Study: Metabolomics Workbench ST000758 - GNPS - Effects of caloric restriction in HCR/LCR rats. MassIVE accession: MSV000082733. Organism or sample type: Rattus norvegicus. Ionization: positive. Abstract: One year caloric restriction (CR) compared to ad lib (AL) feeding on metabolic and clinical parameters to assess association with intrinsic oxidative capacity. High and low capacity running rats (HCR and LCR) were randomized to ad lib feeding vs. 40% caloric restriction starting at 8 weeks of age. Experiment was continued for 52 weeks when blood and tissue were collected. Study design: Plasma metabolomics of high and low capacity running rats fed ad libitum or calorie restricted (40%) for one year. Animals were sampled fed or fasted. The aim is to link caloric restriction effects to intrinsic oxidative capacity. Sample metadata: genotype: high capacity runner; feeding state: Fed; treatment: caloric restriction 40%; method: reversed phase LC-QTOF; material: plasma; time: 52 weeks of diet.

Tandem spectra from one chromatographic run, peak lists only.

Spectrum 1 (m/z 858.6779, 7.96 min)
mz	int
184.0734	2
223.1354	2
337.2580	1
491.3715	1
541.3741	1
559.3940	24
561.4113	21
561.4461	2
575.4947	2
585.4183	5
601.5135	16
800.6404	8
805.6410	2
823.6368	6
840.5757	1
841.6258	2
841.6672	9
858.6742	100

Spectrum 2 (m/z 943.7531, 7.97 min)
mz	int
575.4991	3
576.5076	6
578.5292	3
602.5289	4
615.4869	2
616.5010	3
625.4392	2
628.4609	2
631.4915	2
644.4565	4
645.4764	3
646.4827	4
890.6887	3
908.7045	15
926.6682	2
926.6899	2
926.7266	11
943.7421	100

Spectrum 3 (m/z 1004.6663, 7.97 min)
mz	int
369.3504	28
392.2869	19
494.2506	17
522.3380	15
550.3275	100
577.5095	42
578.5244	24
579.5176	19
603.5272	16
614.5131	17
919.7232	28
933.7305	24
951.7226	71
951.7585	43
969.7502	60
986.6736	29
987.7566	18
1004.6632	71

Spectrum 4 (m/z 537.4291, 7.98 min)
mz	int
127.1649	5
175.1491	8
247.2378	7
281.0573	28
369.3509	100
463.4717	43
537.4315	22

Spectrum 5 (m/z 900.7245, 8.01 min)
mz	int
277.2167	8
549.4822	4
589.4814	23
627.4542	18
813.6771	3
842.6564	5
847.6714	5
865.6846	17
883.7004	73
900.7225	100

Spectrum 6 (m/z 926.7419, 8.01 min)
mz	int
277.2159	3
575.4995	9
589.4799	3
597.4875	4
611.4658	6
613.4827	6
615.4960	12
627.4561	6
629.4737	3
635.4658	2
767.5892	4
781.6245	2
873.6963	11
891.7011	29
908.7409	2
909.7141	36
926.7362	100

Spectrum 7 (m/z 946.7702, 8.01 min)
mz	int
293.2146	3
491.3742	3
493.3750	3
575.5014	4
577.5161	3
601.5204	12
603.5345	6
613.4810	2
619.5107	2
627.4572	3
629.4742	11
631.4937	8
647.4896	4
875.6996	3
893.7200	27
911.7216	25
929.7316	8
946.7617	100

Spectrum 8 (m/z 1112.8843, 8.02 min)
mz	int
301.2152	5
319.2263	5
369.3516	100
370.3534	5
669.5576	28
687.5676	26
722.6011	66
1112.8708	20

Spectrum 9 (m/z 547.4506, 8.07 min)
mz	int
89.0620	12
151.0955	33
152.1000	4
179.1087	5
179.1243	3
369.3492	29
530.3905	10
547.4500	100

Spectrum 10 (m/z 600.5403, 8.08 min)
mz	int
313.2704	12
327.2846	10
369.3507	100
565.5151	24
583.5046	15
583.5259	6

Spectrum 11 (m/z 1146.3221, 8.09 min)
mz	int
221.0846	1
281.0482	2
295.1022	1
297.0826	1
341.0155	2
355.0686	10
359.0262	1
371.0997	11
415.0378	1
429.0848	10
445.1165	9
503.1023	4
519.1354	1
651.1389	2
1086.6451	1
1111.2849	10
1142.6719	1
1146.3165	100

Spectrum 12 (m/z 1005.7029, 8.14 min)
mz	int
199.0737	1
219.1741	15
255.1395	10
311.1991	19
367.2634	5
370.3495	1
423.3224	5
577.5172	1
578.5200	2
658.3917	2
714.4506	2
764.4262	5
820.4897	11
876.5372	16
932.6088	31
988.6685	7
988.7264	2
1005.7018	100

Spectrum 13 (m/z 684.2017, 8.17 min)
mz	int
147.0683	1
207.0294	1
221.0838	4
267.0010	2
281.0509	2
295.1009	2
324.9888	1
326.9601	1
341.0186	12
355.0696	10
359.0309	4
369.3509	2
370.3560	1
400.9868	2
415.0373	1
429.0897	22
489.0459	1
684.1997	100

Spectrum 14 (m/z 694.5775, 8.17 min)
mz	int
161.1323	1
191.1803	1
205.1943	1
309.2013	1
326.2294	2
369.3502	27
383.3269	2
579.5317	20
677.4805	1
677.5437	3
692.3685	1
694.5707	100

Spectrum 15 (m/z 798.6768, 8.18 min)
mz	int
264.2689	20
391.2839	14
600.6072	11
618.6152	44
636.6188	4
780.6696	100
798.6747	81

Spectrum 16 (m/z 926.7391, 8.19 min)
mz	int
549.4837	2
575.5044	3
589.4772	1
591.4901	2
597.4783	3
599.4934	3
611.4658	3
613.4777	2
615.4946	5
627.4567	4
629.4742	1
630.4727	2
635.4621	2
873.6953	12
891.7031	16
908.7201	2
909.7100	17
926.7330	100

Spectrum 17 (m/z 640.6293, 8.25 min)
mz	int
264.2657	3
282.2764	4
300.2892	5
369.3458	2
604.6031	7
605.5375	14
622.6099	36
623.5465	2
640.6207	100

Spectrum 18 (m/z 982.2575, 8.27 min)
mz	int
223.0602	1
267.0048	1
281.0550	4
297.0806	2
299.0614	1
341.0159	5
355.0687	17
359.0267	2
371.1011	18
415.0451	1
429.0845	8
445.1194	12
503.0984	2
503.1207	1
519.1371	4
599.4808	1
964.7558	2
982.2534	100

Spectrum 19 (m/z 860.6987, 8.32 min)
mz	int
184.0734	2
559.3954	2
561.4125	39
563.4277	2
577.5180	2
587.4267	3
603.5323	16
698.6642	3
802.6642	9
825.6548	5
843.6672	7
860.6901	100

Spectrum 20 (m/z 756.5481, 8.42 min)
mz	int
59.0630	5
175.1473	6
243.2068	8
259.2399	5
273.2623	10
369.3514	100
370.3552	73
371.3552	34
483.4023	5
696.5036	5
710.5507	7
721.5275	15
721.5515	22
738.5796	10
738.6104	5
739.5400	11
739.5753	5
739.6498	6

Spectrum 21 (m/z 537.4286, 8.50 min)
mz	int
147.1136	5
203.1732	6
215.1854	6
281.0503	4
369.3509	100
537.4296	9

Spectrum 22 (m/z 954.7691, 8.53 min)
mz	int
307.2112	2
575.4977	2
576.5057	2
577.5153	37
601.5136	2
603.5279	6
619.4644	2
637.4710	4
639.5054	1
663.4969	5
821.6537	2
901.7239	31
919.7335	21
936.7615	2
937.7385	6
951.7039	2
954.7656	100

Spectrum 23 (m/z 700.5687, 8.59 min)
mz	int
295.2255	7
296.2293	8
369.3502	51
370.3539	100
371.3572	70
665.5741	25

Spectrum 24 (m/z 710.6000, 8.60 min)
mz	int
147.1149	3
161.1309	4
255.2105	3
271.2535	4
295.2247	6
297.2579	5
311.2694	5
313.2280	3
325.2006	3
342.2476	3
369.3505	40
370.3554	7
381.3501	56
382.3528	7
383.3629	10
563.5298	3
675.5700	11
710.5924	100

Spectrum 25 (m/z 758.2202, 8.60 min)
mz	int
147.0645	1
149.0442	1
184.0719	2
207.0311	1
221.0838	3
281.0500	15
295.1010	1
299.0612	3
326.9648	1
341.0168	7
355.0684	6
359.0262	1
369.3495	1
415.0327	6
429.0851	10
503.1046	14
741.1881	1
758.2177	100

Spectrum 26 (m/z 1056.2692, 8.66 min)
mz	int
223.0640	1
267.0020	1
281.0518	2
297.0823	1
341.0172	3
355.0694	11
371.1014	14
429.0884	7
445.1198	10
503.1091	2
519.1329	2
1056.2699	100

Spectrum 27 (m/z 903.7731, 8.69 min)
mz	int
293.2112	23
294.2148	11
575.5011	37
576.5054	75
603.4610	15
604.4631	27
605.4750	42
606.4788	84
629.4749	47
630.4794	100
631.4915	12
632.4946	27
868.7086	20
886.7174	54

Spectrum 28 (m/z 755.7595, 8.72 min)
mz	int
74.0982	7
88.1137	19
333.2111	5
369.3505	14
370.3492	16
370.3687	8
371.3679	4
386.2526	4
453.3571	14
454.3473	8
454.3646	20
482.3840	10
482.4119	8
580.5280	30
650.6452	6
668.6483	25
701.5307	14
755.7609	100

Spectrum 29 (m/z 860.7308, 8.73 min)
mz	int
545.4553	6
547.4709	9
597.4865	11
807.6871	5
825.6935	100
860.7230	57

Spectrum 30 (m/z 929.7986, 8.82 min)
mz	int
293.2112	18
294.2137	8
576.5050	4
578.5225	5
601.5172	30
602.5208	64
629.4753	50
630.4791	100
631.4907	40
632.4949	82
894.7237	24
912.7325	38

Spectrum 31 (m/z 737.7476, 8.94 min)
mz	int
59.0628	2
88.1136	34
264.2682	4
369.3493	3
370.3555	2
383.3689	5
384.3707	8
614.6187	2
632.6331	22
650.6425	9
702.5833	2
720.5890	2
737.7468	100

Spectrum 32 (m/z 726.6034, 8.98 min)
mz	int
243.2074	4
295.2270	4
309.2071	5
369.3517	100
370.3561	15
371.3570	7
397.3807	42
673.5859	4
677.5455	10
691.6031	11

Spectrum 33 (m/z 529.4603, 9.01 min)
mz	int
102.1263	2
161.0987	7
165.0566	3
191.0997	1
203.1130	4
217.1599	1
219.1724	8
221.1201	1
231.1743	3
233.1835	2
235.1685	12
259.1627	4
259.1798	2
277.1737	3
473.3897	1
473.4053	5
487.4459	7
529.4570	100

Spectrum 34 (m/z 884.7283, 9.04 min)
mz	int
277.2169	5
573.4856	13
575.4994	20
585.4466	5
587.4641	23
589.4811	15
611.4648	29
613.4804	8
849.6943	5
867.7018	100
884.7257	91

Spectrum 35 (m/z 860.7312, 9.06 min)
mz	int
277.2174	8
547.4697	5
549.4870	26
561.4503	20
563.4656	15
575.4989	6
587.4663	28
589.4815	19
615.4955	22
825.6870	7
843.7047	100
860.7240	94

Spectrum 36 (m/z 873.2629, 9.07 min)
mz	int
59.0634	6
184.0730	4
195.0377	3
277.2153	4
561.4916	6
573.4491	4
613.4700	5
614.4689	3
614.4921	2
615.4965	3
786.6011	3
838.6823	3
855.7095	19
855.7603	2
856.6906	5
856.7096	8
856.7362	3
873.2652	100

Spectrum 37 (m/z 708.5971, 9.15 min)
mz	int
303.2323	4
304.2365	6
368.3399	6
369.3504	54
370.3552	100
371.3572	64
381.3521	6
673.5780	48
690.6041	12

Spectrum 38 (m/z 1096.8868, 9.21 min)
mz	int
303.2310	8
367.3348	8
369.3511	100
391.2823	10
671.5742	46
706.6103	41
1096.8835	28

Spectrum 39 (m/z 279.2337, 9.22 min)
mz	int
81.0715	4
88.1136	5
98.9762	100
121.0332	6
149.0247	42
158.9978	53
159.0332	39
173.0521	5
177.0077	14
177.0437	11
201.0453	40
205.0901	7
219.0203	6
219.0573	26
219.0920	5
237.0672	4
279.2331	17

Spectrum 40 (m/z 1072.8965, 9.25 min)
mz	int
149.0230	5
279.2308	5
367.3343	53
369.3500	100
391.2822	33
647.5720	46
682.6075	26

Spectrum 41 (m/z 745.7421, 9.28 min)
mz	int
88.1133	86
745.7385	100

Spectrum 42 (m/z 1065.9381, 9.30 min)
mz	int
149.0227	11
261.1480	4
279.1588	8
360.3498	5
391.2832	100
640.6251	81
658.6381	4
675.6603	26
1065.9364	34

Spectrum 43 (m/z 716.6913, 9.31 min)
mz	int
59.0629	24
88.1148	1
147.1215	1
161.1359	2
233.2303	2
299.2596	2
317.2182	2
319.2375	3
367.3335	2
369.3524	21
370.3560	4
371.3743	1
381.3580	3
383.3674	5
384.3337	2
699.5415	1
699.5768	4
716.6891	100

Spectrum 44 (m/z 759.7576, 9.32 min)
mz	int
102.1285	100
184.0735	94
185.0783	18
337.2498	5
699.6496	6
757.1291	9
759.7523	82

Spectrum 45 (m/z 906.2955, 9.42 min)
mz	int
221.0842	16
281.0510	17
295.1036	7
299.0609	5
341.0180	21
355.0695	67
359.0283	5
415.0363	6
429.0877	100
503.1056	9
870.7537	6
889.2292	7

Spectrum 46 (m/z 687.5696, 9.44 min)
mz	int
301.2163	3
318.2105	3
319.2260	20
369.3504	69
687.5607	100

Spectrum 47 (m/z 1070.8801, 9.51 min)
mz	int
277.2169	8
295.2264	45
369.3517	65
663.5688	100
680.5944	14
1070.8691	24

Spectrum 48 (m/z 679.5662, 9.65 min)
mz	int
199.0746	14
241.0855	32
255.1391	8
295.2235	5
296.2272	6
297.1447	34
353.2111	39
369.3515	26
383.3661	9
384.3672	22
385.3691	18
511.3770	19
567.4352	40
623.4988	100
662.6686	5

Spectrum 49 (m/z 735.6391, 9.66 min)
mz	int
59.0638	5
241.0829	3
255.1371	2
287.2732	2
297.1456	4
303.2305	1
353.2107	5
369.3497	7
370.3525	12
398.3870	2
511.3778	4
567.4385	6
623.5013	15
672.5832	3
675.5857	2
677.4175	1
679.5677	6
735.6360	100

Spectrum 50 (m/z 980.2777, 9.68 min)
mz	int
207.0325	1
221.0841	3
281.0505	6
291.2325	1
295.1032	1
299.0622	2
341.0179	3
355.0699	8
359.0289	1
369.1213	1
415.0347	2
429.0882	12
503.1061	10
655.4940	2
963.2507	2
963.7253	14
977.1224	1
980.2750	100

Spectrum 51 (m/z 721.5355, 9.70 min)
mz	int
59.0631	39
317.2084	18
369.3528	9
370.3524	9
580.5375	13
685.5507	100
704.5619	9
719.2979	6

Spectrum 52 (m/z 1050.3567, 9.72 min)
mz	int
88.1127	18
149.0242	1
184.0733	15
367.3319	1
368.3470	1
369.3504	3
391.2812	5
393.2372	1
793.6608	11
1015.7872	2
1050.3534	100

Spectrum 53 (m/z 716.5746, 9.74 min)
mz	int
369.3513	100
670.5595	31
716.5742	88

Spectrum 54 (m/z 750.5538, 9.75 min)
mz	int
59.0634	24
88.1133	76
163.0771	4
320.3277	4
337.2721	5
369.3509	9
370.3537	11
371.3597	10
451.4119	4
453.4199	9
673.5900	7
677.5482	11
714.7012	8
715.6606	59
732.7200	24
733.6126	19
733.6570	4
750.5563	100

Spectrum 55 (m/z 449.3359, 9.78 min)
mz	int
59.0640	81
449.3340	100

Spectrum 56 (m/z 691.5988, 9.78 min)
mz	int
277.2173	10
295.2260	29
323.2549	7
369.3499	17
397.3808	100
691.5952	100

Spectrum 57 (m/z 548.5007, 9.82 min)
mz	int
107.0503	15
149.0588	34
163.1138	10
167.0692	20
205.1274	5
345.2075	8
419.3497	73
451.3553	12
475.4126	100
531.4014	46
531.4668	13
548.4974	75

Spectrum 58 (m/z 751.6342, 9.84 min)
mz	int
88.1132	100
89.1158	12
369.3480	5
716.6544	5
749.2919	5

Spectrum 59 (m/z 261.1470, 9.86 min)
mz	int
88.1120	4
98.9770	100
140.0039	23
141.0024	7
158.9888	11
198.9179	12
244.1979	18

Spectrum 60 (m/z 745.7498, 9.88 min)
mz	int
88.1135	17
88.1233	2
109.1033	2
185.0871	3
201.1645	1
341.2076	3
369.3460	10
370.3521	1
377.2712	3
398.3857	1
687.5677	3
709.5283	3
709.5503	13
709.5746	2
710.5521	8
745.7513	100
